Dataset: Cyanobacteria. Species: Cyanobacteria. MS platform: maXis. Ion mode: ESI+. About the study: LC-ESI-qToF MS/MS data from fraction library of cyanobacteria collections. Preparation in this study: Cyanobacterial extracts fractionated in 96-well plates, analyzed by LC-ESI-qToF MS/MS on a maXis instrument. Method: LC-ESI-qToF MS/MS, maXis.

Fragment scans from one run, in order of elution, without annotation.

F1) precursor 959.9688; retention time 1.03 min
	[219.7696,5]
	[423.2727,6]
	[615.7435,6]
	[762.6209,5]
	[765.6563,5]
	[841.7582,7]
	[875.8605,6]
	[884.6354,7]
	[924.0104,7]
	[945.8272,7]
	[956.4094,5]
	[959.9667,100]

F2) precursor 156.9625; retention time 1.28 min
	[66.9071,9]
	[72.0746,9]
	[97.9952,61]
	[99.9908,9]
	[106.9990,76]
	[107.9960,14]
	[108.9960,13]
	[109.9956,8]
	[113.9650,31]
	[115.9696,8]
	[116.0046,100]
	[116.9762,15]
	[117.0003,23]
	[124.9696,9]
	[125.0089,26]
	[125.9806,8]
	[126.0096,19]
	[133.9783,27]
	[134.9755,13]
	[137.0015,43]
	[137.9971,16]
	[138.9632,12]
	[138.9984,22]
	[142.9844,15]
	[145.9748,9]
	[146.0075,63]
	[147.9967,10]
	[156.9651,8]

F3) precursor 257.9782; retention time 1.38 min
	[100.9308,11]
	[134.9555,44]
	[135.9509,9]
	[138.9634,8]
	[140.0095,9]
	[157.0626,8]
	[162.9747,13]
	[173.0891,7]
	[178.9456,100]
	[179.1002,7]
	[179.9707,9]
	[180.9437,21]
	[189.1536,8]
	[189.2034,8]
	[195.1436,9]
	[196.9614,15]
	[198.9539,8]
	[213.0298,7]
	[213.9633,11]
	[219.0944,8]
	[223.1342,9]
	[224.1909,8]
	[227.1240,7]
	[236.9440,7]
	[238.9482,9]
	[239.2006,8]
	[247.0270,8]
	[254.9571,8]

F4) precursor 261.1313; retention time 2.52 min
	[100.0787,8]
	[101.9471,7]
	[119.0876,7]
	[123.0381,7]
	[131.0004,10]
	[138.9658,7]
	[147.1204,7]
	[150.1389,7]
	[165.0795,7]
	[180.0283,7]
	[180.0694,10]
	[182.9429,10]
	[185.0358,7]
	[189.1651,13]
	[198.9545,8]
	[200.9310,7]
	[201.1221,8]
	[202.0351,7]
	[205.0191,7]
	[207.0646,9]
	[209.9443,7]
	[233.9079,7]
	[237.9678,9]
	[244.9401,12]
	[244.9717,10]
	[247.1740,8]
	[258.9611,7]
	[261.1320,100]

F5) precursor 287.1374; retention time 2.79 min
	[109.1020,2]
	[117.9629,2]
	[133.0356,2]
	[134.1006,2]
	[139.0680,2]
	[162.0934,2]
	[165.0933,3]
	[167.1032,2]
	[169.1239,2]
	[179.0685,2]
	[190.1243,2]
	[191.1493,2]
	[193.0776,2]
	[195.0984,4]
	[196.0983,2]
	[200.0592,2]
	[207.0975,3]
	[215.0709,3]
	[216.0645,2]
	[227.0428,2]
	[232.2092,2]
	[254.2297,2]
	[255.1139,3]
	[263.1705,2]
	[284.2875,4]
	[285.1284,3]
	[285.2848,3]
	[287.1378,100]

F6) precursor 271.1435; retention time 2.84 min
	[60.0141,1]
	[105.0743,1]
	[147.1201,1]
	[152.0724,1]
	[153.0277,1]
	[153.1139,1]
	[163.0688,1]
	[165.0840,1]
	[191.9507,1]
	[193.1161,1]
	[194.1686,1]
	[195.0977,1]
	[211.0268,1]
	[212.1791,1]
	[225.2258,1]
	[229.1527,1]
	[231.8906,1]
	[241.2330,1]
	[247.1411,1]
	[251.0822,1]
	[252.1430,1]
	[252.1708,1]
	[254.1532,1]
	[269.1400,1]
	[269.1631,2]
	[271.1427,100]

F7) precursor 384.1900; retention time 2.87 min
	[97.0711,6]
	[143.0258,6]
	[145.0203,12]
	[151.0768,6]
	[152.1428,8]
	[162.0655,7]
	[166.0808,7]
	[174.1222,6]
	[188.1371,6]
	[227.0338,7]
	[239.1173,6]
	[246.0830,8]
	[255.1135,12]
	[261.0599,7]
	[270.0078,7]
	[282.0436,6]
	[289.1371,8]
	[305.0712,6]
	[305.1650,7]
	[308.9783,11]
	[330.6687,7]
	[344.6610,7]
	[361.1374,7]
	[381.1860,7]
	[381.2265,9]
	[382.2281,13]
	[382.2400,7]
	[384.1894,100]

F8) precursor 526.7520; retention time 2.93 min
	[130.1043,14]
	[148.0657,15]
	[150.0927,23]
	[152.8581,12]
	[168.0972,19]
	[216.1728,22]
	[265.1358,17]
	[285.7324,13]
	[287.1331,44]
	[289.1202,20]
	[299.1305,13]
	[372.6681,12]
	[395.9410,13]
	[421.2207,14]
	[438.1908,14]
	[448.8926,16]
	[449.2350,13]
	[463.2168,15]
	[467.7773,13]
	[477.1956,14]
	[481.6581,15]
	[494.1832,13]
	[510.7706,19]
	[513.0492,15]
	[520.2150,17]
	[524.3185,20]
	[525.2464,21]
	[526.7534,100]

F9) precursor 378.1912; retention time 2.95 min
	[122.0971,12]
	[163.0755,41]
	[174.9583,10]
	[175.0636,9]
	[177.0893,20]
	[197.0917,11]
	[207.1019,24]
	[209.1155,9]
	[223.1905,15]
	[232.9102,11]
	[239.1237,54]
	[246.1016,9]
	[246.2109,9]
	[257.1895,9]
	[260.8218,10]
	[261.1530,11]
	[269.1390,12]
	[270.1183,10]
	[285.1722,12]
	[290.1023,9]
	[294.7174,9]
	[300.1959,9]
	[315.1792,13]
	[316.1781,13]
	[330.1692,11]
	[341.0896,12]
	[376.1554,9]
	[378.1870,100]

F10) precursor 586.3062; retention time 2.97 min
	[140.1048,49]
	[150.0904,29]
	[168.0993,13]
	[177.0892,11]
	[261.1304,15]
	[287.1368,21]
	[289.1165,13]
	[334.1741,17]
	[335.1843,14]
	[352.1426,11]
	[352.1750,12]
	[401.1769,13]
	[431.7576,11]
	[436.2390,14]
	[486.7694,11]
	[496.7203,26]
	[510.7431,15]
	[559.7989,12]
	[561.3223,16]
	[561.8229,12]
	[575.3120,100]
	[575.8122,42]
	[576.3140,25]
	[577.7122,11]
	[579.2958,49]
	[579.7968,21]
	[583.2906,13]
	[586.3016,14]

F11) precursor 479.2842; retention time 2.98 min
	[123.0787,10]
	[139.9739,11]
	[154.0883,13]
	[163.0691,10]
	[207.0901,10]
	[218.0553,10]
	[224.1071,10]
	[229.1244,12]
	[240.9395,12]
	[241.1434,11]
	[249.1552,11]
	[252.1677,10]
	[268.0683,10]
	[310.9567,10]
	[340.2812,11]
	[345.0894,12]
	[346.8034,14]
	[376.1855,11]
	[390.6987,12]
	[392.7234,10]
	[418.1974,15]
	[423.1946,12]
	[425.6790,14]
	[462.7667,10]
	[470.2596,13]
	[477.1245,13]
	[477.2348,23]
	[479.2799,100]

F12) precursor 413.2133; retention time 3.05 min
	[142.1512,9]
	[151.0964,6]
	[175.1507,6]
	[183.0720,6]
	[183.1178,7]
	[189.1579,6]
	[198.9741,7]
	[201.0627,6]
	[209.1663,7]
	[220.8685,6]
	[225.1126,6]
	[234.1087,8]
	[277.1415,8]
	[282.1317,8]
	[304.2930,8]
	[307.1571,7]
	[337.2599,7]
	[341.1376,8]
	[343.1662,6]
	[352.2177,6]
	[353.1447,6]
	[371.1621,6]
	[385.1952,7]
	[401.1870,6]
	[403.6936,6]
	[411.1268,8]
	[411.1846,8]
	[413.2101,100]

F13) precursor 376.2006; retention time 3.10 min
	[97.0651,11]
	[125.0618,10]
	[127.0753,9]
	[132.0387,8]
	[204.1049,8]
	[240.0844,10]
	[243.0169,8]
	[251.2046,9]
	[254.0549,8]
	[260.9438,9]
	[263.0862,8]
	[269.1386,8]
	[270.2430,8]
	[271.2582,8]
	[272.1998,10]
	[279.1959,8]
	[283.1553,9]
	[294.1639,8]
	[311.1602,8]
	[340.1437,9]
	[343.0625,8]
	[343.1583,9]
	[347.2037,9]
	[349.1163,11]
	[354.1773,9]
	[356.2179,9]
	[359.2256,10]
	[376.2003,100]

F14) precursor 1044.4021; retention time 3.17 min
	[129.0999,9]
	[181.1339,12]
	[209.1261,20]
	[230.1511,10]
	[285.1775,8]
	[337.2245,14]
	[478.1328,12]
	[481.1373,10]
	[579.2443,10]
	[603.3891,8]
	[709.2831,8]
	[946.4449,13]
	[947.4169,10]
	[960.4327,9]
	[964.4437,90]
	[964.5570,8]
	[965.4365,39]
	[966.4366,12]
	[1021.4791,9]
	[1023.4966,17]
	[1024.5007,9]
	[1026.3636,8]
	[1038.3813,8]
	[1039.3735,20]
	[1040.3844,21]
	[1041.4983,16]
	[1042.3805,9]
	[1044.3966,100]

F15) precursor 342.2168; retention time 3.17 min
	[102.0334,6]
	[102.0757,5]
	[152.0765,5]
	[161.0636,6]
	[175.0163,5]
	[178.0840,6]
	[187.0983,7]
	[230.1211,6]
	[239.2158,5]
	[240.2316,10]
	[241.2302,7]
	[242.1213,8]
	[255.1253,5]
	[275.1238,9]
	[275.1635,7]
	[327.2392,5]
	[328.2409,5]
	[329.1647,6]
	[337.1167,6]
	[339.1699,8]
	[342.2153,100]

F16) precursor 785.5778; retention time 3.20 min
	[107.0864,2]
	[177.1660,2]
	[269.1512,2]
	[277.1345,2]
	[317.7034,2]
	[327.1597,2]
	[334.1689,2]
	[335.1932,2]
	[365.2372,4]
	[372.6576,2]
	[373.1573,3]
	[376.1992,3]
	[383.7741,2]
	[401.1576,2]
	[444.1971,2]
	[476.0131,2]
	[516.6252,2]
	[517.7422,3]
	[532.7547,2]
	[582.3215,3]
	[582.8421,4]
	[610.8044,2]
	[613.2930,3]
	[636.7706,2]
	[653.2490,2]
	[783.3788,3]
	[783.5453,4]
	[785.5729,100]

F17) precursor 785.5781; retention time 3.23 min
	[134.0936,10]
	[225.1307,9]
	[234.0994,9]
	[249.0862,12]
	[255.0744,10]
	[333.1378,10]
	[374.1540,9]
	[419.1914,9]
	[424.6984,11]
	[452.7006,9]
	[507.7341,9]
	[538.4051,11]
	[549.6738,11]
	[550.1545,15]
	[550.2105,10]
	[578.2293,11]
	[582.3198,10]
	[593.8157,11]
	[610.2695,9]
	[610.8002,9]
	[613.8231,10]
	[652.2376,9]
	[689.0722,9]
	[738.2258,9]
	[756.8417,9]
	[782.3000,10]
	[783.5523,11]
	[785.5717,100]

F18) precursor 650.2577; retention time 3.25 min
	[208.0930,34]
	[228.0020,14]
	[230.0040,19]
	[308.1396,9]
	[349.6649,10]
	[372.6631,15]
	[432.1341,10]
	[492.1545,10]
	[500.1641,12]
	[501.1637,15]
	[547.7004,16]
	[548.1980,12]
	[548.6946,11]
	[549.7053,12]
	[556.7007,66]
	[557.2084,21]
	[557.7041,94]
	[558.2032,43]
	[558.6968,30]
	[560.2069,9]
	[560.7115,11]
	[561.2049,10]
	[642.7675,9]
	[646.2579,17]
	[646.7585,22]
	[647.2612,12]
	[647.7576,12]
	[650.2534,100]

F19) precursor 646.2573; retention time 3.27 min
	[140.1055,26]
	[168.1036,17]
	[208.0931,20]
	[224.1074,15]
	[229.9984,19]
	[247.1426,13]
	[349.6649,16]
	[363.6629,33]
	[372.6662,18]
	[491.1474,26]
	[492.1515,14]
	[548.6886,13]
	[550.6965,37]
	[551.6960,15]
	[556.7058,44]
	[557.2029,40]
	[557.6995,48]
	[558.1964,18]
	[558.6964,16]
	[633.2645,23]
	[633.7640,47]
	[634.2714,36]
	[634.7759,15]
	[642.7440,19]
	[643.2483,100]
	[643.7501,19]
	[644.2472,28]
	[646.2544,49]

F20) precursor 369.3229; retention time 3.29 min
	[97.9930,7]
	[98.0581,15]
	[114.1018,8]
	[133.0996,8]
	[160.0751,8]
	[182.9940,7]
	[185.0541,8]
	[191.0943,11]
	[200.9724,7]
	[206.1005,8]
	[220.1149,10]
	[228.0750,7]
	[236.1046,8]
	[236.1988,17]
	[253.0823,9]
	[260.8992,8]
	[277.2623,13]
	[278.2503,27]
	[279.2479,14]
	[301.6705,7]
	[304.2306,9]
	[313.0911,8]
	[320.2698,11]
	[351.1689,12]
	[353.8179,8]
	[355.1374,8]
	[367.2649,10]
	[369.3217,100]

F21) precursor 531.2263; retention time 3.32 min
	[140.1453,13]
	[228.1118,15]
	[242.0179,13]
	[244.0139,24]
	[260.1477,12]
	[267.1765,14]
	[271.1796,13]
	[282.1706,12]
	[302.1599,19]
	[307.1727,22]
	[366.0664,17]
	[366.1094,12]
	[405.2145,13]
	[416.2302,17]
	[437.2135,12]
	[456.6752,16]
	[464.1726,12]
	[465.1775,12]
	[484.2475,14]
	[516.2550,14]
	[518.2739,13]
	[521.2437,16]
	[522.2222,13]
	[522.7209,16]
	[524.2221,17]
	[529.2366,33]
	[529.3859,46]
	[531.2256,100]

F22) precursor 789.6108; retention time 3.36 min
	[131.0832,4]
	[135.1195,5]
	[145.1018,5]
	[173.1324,5]
	[188.1507,3]
	[301.2197,3]
	[302.1317,5]
	[319.2291,5]
	[327.2227,5]
	[343.2570,4]
	[345.2379,3]
	[502.2641,4]
	[545.7565,4]
	[627.5107,5]
	[628.5125,4]
	[645.5130,3]
	[650.2490,3]
	[652.2570,5]
	[699.5575,4]
	[700.5471,3]
	[717.5636,4]
	[735.5768,6]
	[753.5890,11]
	[754.5959,4]
	[755.5988,3]
	[771.5978,22]
	[772.5910,10]
	[789.6072,100]

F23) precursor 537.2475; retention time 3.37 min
	[113.0739,9]
	[163.1136,10]
	[182.9508,9]
	[199.1200,9]
	[223.1159,16]
	[242.0152,13]
	[244.0197,24]
	[280.1115,11]
	[285.1674,9]
	[314.2013,9]
	[325.1938,8]
	[352.0533,8]
	[367.7448,9]
	[406.2460,14]
	[414.9804,9]
	[419.1589,8]
	[423.2702,14]
	[492.7727,9]
	[498.5020,9]
	[498.7315,8]
	[503.3442,9]
	[518.2602,10]
	[527.2438,9]
	[528.2367,21]
	[528.7405,13]
	[534.2172,10]
	[534.7383,15]
	[537.2472,100]

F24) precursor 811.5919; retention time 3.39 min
	[165.1256,3]
	[169.0516,3]
	[181.0901,3]
	[209.1348,4]
	[267.1246,3]
	[268.1927,3]
	[294.2089,3]
	[385.1837,4]
	[396.2741,4]
	[410.0531,4]
	[422.7856,4]
	[487.6922,3]
	[512.3196,3]
	[547.2739,3]
	[557.7017,3]
	[581.2540,3]
	[611.2231,3]
	[623.7606,3]
	[646.3756,3]
	[661.2512,3]
	[682.1210,4]
	[709.2234,4]
	[718.1296,4]
	[723.1145,4]
	[790.5896,4]
	[809.0519,4]
	[809.5850,5]
	[811.5916,100]

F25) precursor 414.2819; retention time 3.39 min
	[148.0634,12]
	[203.1397,11]
	[204.1082,13]
	[247.0927,12]
	[256.1535,13]
	[284.1804,11]
	[287.2048,12]
	[296.1992,11]
	[307.1538,11]
	[334.2144,14]
	[335.2158,12]
	[339.7607,13]
	[348.9385,14]
	[349.1236,15]
	[359.2302,18]
	[363.1565,15]
	[363.8244,23]
	[367.2911,14]
	[368.2343,13]
	[372.8236,16]
	[387.2686,13]
	[388.2798,12]
	[389.2726,12]
	[396.2726,29]
	[405.2758,35]
	[405.7799,36]
	[406.2812,12]
	[414.2825,100]

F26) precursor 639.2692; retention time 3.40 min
	[140.1065,30]
	[168.1008,11]
	[186.1135,10]
	[208.0993,11]
	[228.0024,14]
	[230.0022,15]
	[334.1738,12]
	[352.1829,10]
	[387.0845,11]
	[412.2324,10]
	[436.2328,19]
	[466.1820,10]
	[485.0410,10]
	[509.7639,10]
	[575.2617,10]
	[618.2626,10]
	[622.2817,13]
	[626.7525,12]
	[627.7862,10]
	[628.7114,9]
	[628.7767,14]
	[629.7822,13]
	[632.2637,60]
	[632.7668,53]
	[633.2661,100]
	[633.7679,51]
	[634.2737,26]
	[639.2654,13]

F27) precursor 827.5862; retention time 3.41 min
	[171.9648,3]
	[175.0980,3]
	[234.1635,3]
	[271.1898,3]
	[326.2356,4]
	[333.0836,3]
	[365.2415,4]
	[382.1349,4]
	[429.3050,4]
	[494.2541,4]
	[536.1927,3]
	[543.7081,4]
	[585.1228,4]
	[589.2657,3]
	[598.9001,4]
	[599.4067,3]
	[642.1921,3]
	[653.2397,4]
	[671.3305,4]
	[721.6269,3]
	[726.7956,4]
	[731.1484,3]
	[745.3601,5]
	[767.5646,9]
	[768.5657,7]
	[793.3336,3]
	[811.6180,4]
	[827.5836,100]

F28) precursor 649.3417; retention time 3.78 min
	[163.1139,6]
	[221.0137,6]
	[232.0003,7]
	[236.1507,6]
	[239.0684,6]
	[326.0850,6]
	[331.1905,6]
	[368.1024,8]
	[412.1072,6]
	[415.3403,6]
	[484.7519,7]
	[487.2914,10]
	[521.1603,6]
	[572.2947,6]
	[575.7299,6]
	[582.7090,6]
	[597.6252,7]
	[601.2285,7]
	[603.3364,6]
	[607.3323,6]
	[611.2282,6]
	[611.9616,6]
	[615.2797,6]
	[633.3915,7]
	[647.2559,17]
	[647.3264,94]
	[647.7299,6]
	[649.3399,100]

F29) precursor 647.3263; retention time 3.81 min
	[151.1113,7]
	[168.0543,6]
	[273.0518,6]
	[343.2110,7]
	[344.9352,7]
	[351.2105,9]
	[366.0685,6]
	[383.6778,7]
	[427.7401,6]
	[438.4013,8]
	[454.7918,6]
	[456.2574,6]
	[487.2886,7]
	[508.2945,7]
	[510.3264,6]
	[517.7811,7]
	[536.7699,6]
	[568.2000,9]
	[597.2851,7]
	[604.3297,14]
	[605.2940,8]
	[605.3404,9]
	[616.2877,8]
	[630.7799,8]
	[640.2503,6]
	[644.3438,7]
	[645.2950,10]
	[647.3258,100]

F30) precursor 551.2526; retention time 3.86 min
	[134.0952,4]
	[162.1011,4]
	[193.1026,4]
	[230.9873,5]
	[242.0161,6]
	[244.0158,5]
	[303.2435,4]
	[325.2358,36]
	[326.2369,11]
	[327.2398,4]
	[357.8695,4]
	[367.2681,4]
	[368.8336,4]
	[403.7592,6]
	[424.2642,4]
	[453.2857,5]
	[464.7863,4]
	[485.2700,6]
	[486.2295,5]
	[494.2765,4]
	[519.2363,4]
	[523.6985,4]
	[527.7463,4]
	[529.5081,5]
	[529.8563,5]
	[542.7702,5]
	[548.7509,4]
	[551.2553,100]

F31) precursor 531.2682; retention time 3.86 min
	[98.9530,11]
	[103.0433,10]
	[181.1390,11]
	[184.1708,13]
	[197.0109,9]
	[209.0110,11]
	[211.0040,10]
	[211.2066,25]
	[236.1078,10]
	[242.0128,15]
	[244.0159,29]
	[254.8300,11]
	[285.2426,100]
	[286.2430,39]
	[299.0662,11]
	[303.2505,51]
	[325.2263,11]
	[334.8514,11]
	[353.2704,22]
	[466.7106,10]
	[510.7439,9]
	[511.1533,11]
	[516.2621,11]
	[517.2607,16]
	[517.7623,14]
	[523.7728,12]
	[524.7630,10]
	[529.2929,12]

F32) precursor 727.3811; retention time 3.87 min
	[263.1384,6]
	[283.1546,7]
	[333.1927,7]
	[339.1760,7]
	[342.1642,6]
	[344.9420,8]
	[356.1584,8]
	[377.1363,6]
	[433.1573,7]
	[437.1259,8]
	[437.1930,100]
	[438.1970,34]
	[438.2757,7]
	[440.1931,12]
	[490.8310,6]
	[521.2827,7]
	[531.2224,7]
	[537.2488,7]
	[581.3929,8]
	[582.2811,6]
	[600.2260,7]
	[633.3811,6]
	[635.7927,6]
	[671.5062,6]
	[680.7648,8]
	[685.6915,8]
	[724.1851,6]
	[727.3880,14]

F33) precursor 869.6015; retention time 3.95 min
	[113.8446,7]
	[129.0778,9]
	[158.9939,9]
	[273.1005,8]
	[308.8755,8]
	[432.2003,8]
	[437.1964,8]
	[438.1917,11]
	[439.1964,7]
	[443.7002,7]
	[453.1678,71]
	[453.2329,7]
	[454.1692,17]
	[455.1703,22]
	[457.2047,9]
	[543.1879,9]
	[557.3154,9]
	[583.3326,7]
	[607.1202,8]
	[676.9886,7]
	[747.6379,8]
	[779.0854,7]
	[779.7800,7]
	[780.7918,7]
	[809.6014,12]
	[811.5832,9]
	[850.5623,8]
	[869.5955,100]

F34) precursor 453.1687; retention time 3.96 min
	[112.0521,22]
	[148.0778,7]
	[190.9924,7]
	[277.2308,6]
	[286.2203,6]
	[313.7005,6]
	[332.1505,6]
	[333.9193,6]
	[343.1290,10]
	[345.2338,7]
	[349.1907,6]
	[350.0507,7]
	[351.4336,7]
	[359.7845,7]
	[368.3174,6]
	[373.2422,11]
	[382.2509,6]
	[383.2560,6]
	[388.8796,6]
	[391.3050,6]
	[413.2549,7]
	[417.6728,7]
	[421.2681,6]
	[421.7585,7]
	[450.2230,8]
	[451.2133,8]
	[451.2720,19]
	[453.1673,100]

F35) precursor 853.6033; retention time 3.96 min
	[154.0513,5]
	[282.9768,5]
	[307.9598,5]
	[354.7434,5]
	[363.0044,4]
	[365.2490,6]
	[375.2097,4]
	[381.3569,5]
	[396.7809,5]
	[437.1877,32]
	[438.1953,21]
	[439.1918,5]
	[442.6738,5]
	[512.2559,5]
	[518.2556,5]
	[541.1031,5]
	[567.2122,5]
	[574.2542,4]
	[605.7236,5]
	[612.7487,5]
	[666.0084,4]
	[752.8281,4]
	[758.3921,4]
	[793.5807,8]
	[794.6174,4]
	[795.5771,5]
	[849.6202,4]
	[853.5976,100]

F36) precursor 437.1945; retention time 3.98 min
	[285.2577,5]
	[330.2420,7]
	[339.2548,5]
	[346.7317,5]
	[349.2549,5]
	[355.1164,5]
	[366.2775,5]
	[369.2722,9]
	[378.2672,14]
	[378.7814,7]
	[387.2705,21]
	[387.7652,7]
	[388.2777,6]
	[396.2708,26]
	[396.7733,16]
	[397.2796,6]
	[405.2797,15]
	[405.7782,21]
	[413.2733,7]
	[414.1646,13]
	[417.2649,6]
	[421.9794,5]
	[426.2841,29]
	[426.7819,8]
	[427.2870,5]
	[434.2761,5]
	[435.2877,100]
	[437.1934,87]

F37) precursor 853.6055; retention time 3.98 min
	[134.9270,5]
	[225.1633,4]
	[324.1036,5]
	[359.3128,4]
	[388.2715,5]
	[406.2127,4]
	[417.2662,4]
	[431.3486,6]
	[437.1980,5]
	[438.2067,6]
	[439.2467,4]
	[443.2981,6]
	[486.2730,5]
	[493.1616,4]
	[628.2468,4]
	[658.8677,4]
	[675.8088,5]
	[710.5591,5]
	[744.7894,4]
	[749.9313,4]
	[751.6982,4]
	[766.4208,4]
	[779.0692,4]
	[793.5798,5]
	[794.5913,5]
	[835.3657,5]
	[841.3649,4]
	[853.6001,100]

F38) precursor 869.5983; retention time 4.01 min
	[201.0880,2]
	[330.2202,2]
	[374.7495,2]
	[395.2244,2]
	[395.2600,2]
	[404.7697,2]
	[413.7689,2]
	[443.2854,2]
	[443.7758,2]
	[526.2928,2]
	[555.2876,2]
	[584.4582,2]
	[607.2626,2]
	[629.9689,2]
	[717.8779,2]
	[727.8418,2]
	[731.5516,2]
	[750.5543,2]
	[751.5469,2]
	[798.9040,2]
	[809.5750,7]
	[810.5743,4]
	[811.5639,3]
	[818.1968,2]
	[853.0203,2]
	[853.6204,2]
	[867.1166,2]
	[869.5954,100]

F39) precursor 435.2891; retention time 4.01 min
	[123.1175,4]
	[135.1170,4]
	[161.1369,4]
	[271.1994,3]
	[321.2850,3]
	[339.2596,4]
	[340.2704,3]
	[348.2619,5]
	[355.1312,4]
	[357.7771,4]
	[366.2767,4]
	[369.2650,10]
	[373.1357,4]
	[378.7786,4]
	[387.7749,9]
	[387.8284,4]
	[396.1498,4]
	[396.2732,7]
	[396.7740,12]
	[405.2792,9]
	[405.7673,7]
	[408.2851,3]
	[411.2054,4]
	[412.1268,4]
	[417.2770,5]
	[426.2817,6]
	[426.7813,18]
	[435.2861,100]

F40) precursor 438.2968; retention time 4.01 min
	[175.1453,12]
	[282.1848,10]
	[290.6790,10]
	[339.7542,10]
	[349.2599,11]
	[350.2182,10]
	[355.1247,17]
	[359.2316,13]
	[373.1328,13]
	[378.7572,14]
	[387.2706,12]
	[387.7666,23]
	[396.2669,17]
	[396.7757,19]
	[398.7578,10]
	[405.2771,17]
	[405.7779,27]
	[408.7759,12]
	[410.2877,16]
	[413.2872,11]
	[417.7739,10]
	[426.2790,13]
	[426.7777,22]
	[435.2841,100]
	[435.3448,11]
	[435.7882,91]
	[436.2889,13]
	[438.2928,47]

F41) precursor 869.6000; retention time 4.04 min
	[140.9601,5]
	[202.1382,5]
	[259.7109,5]
	[278.1529,4]
	[333.2506,4]
	[359.2109,5]
	[391.1402,4]
	[495.3918,4]
	[630.3138,4]
	[664.2736,4]
	[664.3455,4]
	[697.3258,4]
	[711.0048,4]
	[726.3071,4]
	[735.8917,4]
	[749.5532,4]
	[762.5912,4]
	[779.4992,4]
	[807.7270,4]
	[809.5770,13]
	[809.6365,5]
	[810.5871,6]
	[850.9408,4]
	[851.4518,4]
	[853.6136,4]
	[866.9059,4]
	[867.4568,6]
	[869.5963,100]

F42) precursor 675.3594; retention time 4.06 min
	[163.0908,8]
	[171.1254,9]
	[233.1321,10]
	[277.0950,9]
	[281.1919,8]
	[311.2483,9]
	[314.0779,8]
	[341.2294,9]
	[407.2283,8]
	[420.2721,9]
	[437.1934,9]
	[438.2004,11]
	[445.7404,10]
	[459.1690,11]
	[513.3075,11]
	[561.5291,9]
	[567.2172,9]
	[580.1960,8]
	[611.2471,8]
	[618.3535,11]
	[631.2686,8]
	[649.2828,9]
	[654.7971,9]
	[657.0706,9]
	[667.1906,8]
	[667.3551,9]
	[673.3018,9]
	[675.3575,100]

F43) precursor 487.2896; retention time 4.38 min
	[121.1006,6]
	[139.1111,7]
	[173.1177,7]
	[174.0328,6]
	[195.1462,6]
	[218.1642,8]
	[235.2090,6]
	[240.1278,6]
	[301.2279,7]
	[343.1461,6]
	[356.1339,6]
	[363.1257,7]
	[364.6520,7]
	[401.1699,7]
	[415.7632,7]
	[420.1700,8]
	[436.2650,6]
	[440.8290,6]
	[442.5189,6]
	[446.2068,8]
	[465.7174,6]
	[467.1771,7]
	[477.1910,7]
	[483.1661,7]
	[483.2448,6]
	[484.6854,6]
	[485.2664,9]
	[487.2884,100]

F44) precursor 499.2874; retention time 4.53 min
	[113.0899,10]
	[129.1503,14]
	[137.0601,9]
	[237.1824,10]
	[302.1217,10]
	[331.2662,12]
	[342.2377,14]
	[373.1342,9]
	[415.1315,15]
	[419.3384,18]
	[422.1799,10]
	[423.1620,11]
	[436.1489,10]
	[437.1246,9]
	[437.8464,11]
	[440.6705,10]
	[443.8516,14]
	[451.1537,17]
	[451.6513,10]
	[453.1542,9]
	[454.1504,11]
	[455.1434,9]
	[461.1716,9]
	[465.5158,9]
	[482.2612,10]
	[488.7430,11]
	[497.1678,15]
	[499.2892,100]

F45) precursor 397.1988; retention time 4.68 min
	[103.0754,12]
	[130.8589,11]
	[153.0006,8]
	[156.0363,10]
	[170.0179,9]
	[185.0078,9]
	[195.0321,9]
	[225.0108,9]
	[225.1243,9]
	[227.1776,10]
	[237.2235,9]
	[252.8065,9]
	[256.2613,8]
	[278.0099,7]
	[288.1123,9]
	[291.1710,8]
	[303.2623,9]
	[307.3625,8]
	[316.1479,10]
	[355.1506,10]
	[357.1487,100]
	[358.1487,29]
	[359.1427,8]
	[359.1691,7]
	[365.7357,9]
	[377.9014,7]
	[387.1346,9]
	[397.2022,26]

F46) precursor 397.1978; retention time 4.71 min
	[91.0569,10]
	[108.8942,7]
	[129.0937,9]
	[171.0317,8]
	[177.1105,9]
	[182.9885,10]
	[229.1326,10]
	[245.9706,9]
	[253.1360,9]
	[257.2215,7]
	[267.0073,9]
	[272.7126,11]
	[284.0459,7]
	[336.9084,8]
	[340.2117,9]
	[344.9640,8]
	[357.1455,100]
	[358.1479,12]
	[363.2775,8]
	[374.0155,7]
	[375.1547,6]
	[376.1665,8]
	[378.1765,8]
	[379.0672,11]
	[379.2106,9]
	[388.1539,9]
	[395.4140,6]
	[397.2016,45]

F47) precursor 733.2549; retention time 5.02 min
	[213.1604,8]
	[245.9456,7]
	[357.1843,8]
	[377.2172,8]
	[383.6926,8]
	[478.2351,8]
	[479.2324,7]
	[480.8372,7]
	[525.0471,9]
	[525.8136,8]
	[553.2410,17]
	[556.7755,7]
	[569.4841,8]
	[571.8196,7]
	[621.3167,8]
	[621.8327,8]
	[638.2336,8]
	[646.2463,19]
	[648.2388,14]
	[656.2534,7]
	[657.3103,8]
	[666.2500,9]
	[689.9347,8]
	[705.1313,9]
	[708.7987,8]
	[722.8568,7]
	[728.8411,9]
	[733.2514,100]

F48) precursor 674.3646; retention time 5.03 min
	[117.0696,37]
	[163.0577,38]
	[178.0919,34]
	[306.1079,39]
	[331.2886,35]
	[332.2794,34]
	[351.0979,39]
	[357.1310,50]
	[358.1473,63]
	[359.1424,60]
	[360.1319,35]
	[383.1158,34]
	[401.2657,35]
	[489.2797,34]
	[525.3618,34]
	[570.2549,40]
	[577.3444,39]
	[580.6441,34]
	[595.2482,100]
	[597.2255,34]
	[606.8312,34]
	[612.8670,35]
	[613.4683,43]
	[633.0487,34]
	[654.2522,35]
	[658.2547,34]
	[662.3513,39]
	[671.3303,53]

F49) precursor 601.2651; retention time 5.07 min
	[109.1041,3]
	[223.0717,3]
	[227.2168,3]
	[264.9753,3]
	[270.9845,6]
	[284.9827,3]
	[288.9990,5]
	[322.2646,4]
	[345.0189,3]
	[351.1801,3]
	[357.1430,4]
	[391.2580,3]
	[398.9130,3]
	[413.1580,3]
	[448.3622,3]
	[500.1344,3]
	[501.2478,3]
	[543.2347,3]
	[553.6850,3]
	[558.9475,4]
	[577.1140,4]
	[581.2588,4]
	[583.2850,3]
	[589.2657,3]
	[590.2082,3]
	[592.2941,3]
	[599.2358,5]
	[601.2625,100]

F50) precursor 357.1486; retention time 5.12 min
	[106.0735,3]
	[121.0678,5]
	[186.0191,4]
	[195.9509,4]
	[251.1859,3]
	[261.2238,3]
	[279.1895,4]
	[281.0816,4]
	[288.9137,5]
	[303.1759,4]
	[313.1879,4]
	[314.1307,4]
	[314.1865,7]
	[315.1581,4]
	[315.1828,4]
	[332.1949,11]
	[333.1894,3]
	[342.1602,5]
	[355.1982,4]
	[355.2872,4]
	[357.1469,100]

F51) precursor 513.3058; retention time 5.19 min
	[58.9596,2]
	[233.8775,2]
	[285.0837,2]
	[331.2701,2]
	[333.6943,3]
	[360.1852,2]
	[369.1388,2]
	[378.1459,3]
	[381.0193,2]
	[404.8504,2]
	[405.1631,3]
	[429.1394,2]
	[432.2176,3]
	[437.1485,2]
	[442.1155,3]
	[444.0448,2]
	[445.3375,3]
	[447.1538,6]
	[465.1673,5]
	[473.2020,4]
	[473.6894,4]
	[481.7809,2]
	[482.1923,5]
	[482.6892,2]
	[483.2006,2]
	[489.0469,2]
	[491.7091,2]
	[513.3023,100]
